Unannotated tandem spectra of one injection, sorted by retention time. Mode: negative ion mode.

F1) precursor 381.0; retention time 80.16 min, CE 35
mz,intensity
362.7,100
169.0,87
337.3,60
231.0,38
363.4,37
334.9,35
119.0,34
293.0,25
251.3,21
344.3,18
313.4,17
284.7,17
342.5,16
360.3,13

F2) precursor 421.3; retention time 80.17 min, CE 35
mz,intensity
403.4,100
375.0,83
357.4,53
325.3,33
339.2,26
392.8,22
168.6,18
329.7,11
353.3,11
219.2,11
211.2,10
377.0,10
343.1,9
385.1,9

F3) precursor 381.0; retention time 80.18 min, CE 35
mz,intensity
363.3,100
319.4,55
313.4,39
337.5,30
364.1,30
353.4,23
210.9,21
338.2,18
302.7,11
340.1,10
230.9,9
283.4,8
381.3,7
318.0,7

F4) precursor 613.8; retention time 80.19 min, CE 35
mz,intensity
595.4,100
258.8,40
568.2,37
543.1,36
560.1,35
552.5,34
252.4,32
596.3,30
577.5,28
569.3,28
508.0,26
286.2,22
604.9,18
571.9,14

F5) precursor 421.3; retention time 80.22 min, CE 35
mz,intensity
357.3,100
403.4,76
375.1,48
339.4,30
377.1,23
325.5,14
152.9,13
321.3,13
294.7,11
383.0,10
341.3,9
385.3,8
379.0,7
359.5,7

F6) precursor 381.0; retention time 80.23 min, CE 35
mz,intensity
363.3,100
337.5,54
364.1,42
313.3,20
197.8,20
307.4,18
352.5,16
364.9,16
255.0,14
251.4,13
207.7,12
341.1,9
338.2,9
346.4,9

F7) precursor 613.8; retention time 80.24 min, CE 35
mz,intensity
596.1,100
567.3,70
365.2,48
575.0,47
595.1,40
570.3,35
265.6,34
444.1,32
551.4,31
517.3,29
581.5,28
518.2,26
571.4,23
193.1,20

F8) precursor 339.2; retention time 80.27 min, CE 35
mz,intensity
321.3,100
183.0,30
323.4,19
183.9,6
295.4,4
265.6,4
339.3,4
197.2,2

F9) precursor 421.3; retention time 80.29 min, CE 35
mz,intensity
357.4,100
403.3,89
375.1,41
339.4,30
325.5,22
399.0,18
341.3,17
321.7,13
343.3,13
362.9,13
221.3,13
385.4,12
404.2,12
279.6,10

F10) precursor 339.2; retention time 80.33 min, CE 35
mz,intensity
321.2,100
183.0,27
323.3,17
295.2,8
170.0,4
245.2,3
184.1,2

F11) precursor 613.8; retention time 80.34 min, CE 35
mz,intensity
567.2,100
595.3,43
495.8,27
577.2,21
339.4,19
569.6,19
537.3,17
515.0,17
357.3,17
368.9,16
586.4,16
439.5,15
572.2,15
327.2,14

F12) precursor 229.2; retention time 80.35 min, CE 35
mz,intensity
211.2,100
183.2,17
209.1,15
213.2,14
190.9,11
185.2,10
167.1,10
169.2,8
94.9,7
161.0,7
199.1,5
189.1,4
165.1,4
100.8,4

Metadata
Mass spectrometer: LTQ-FT (Thermo Fisher Scientific)
This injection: blank or medium control
Project: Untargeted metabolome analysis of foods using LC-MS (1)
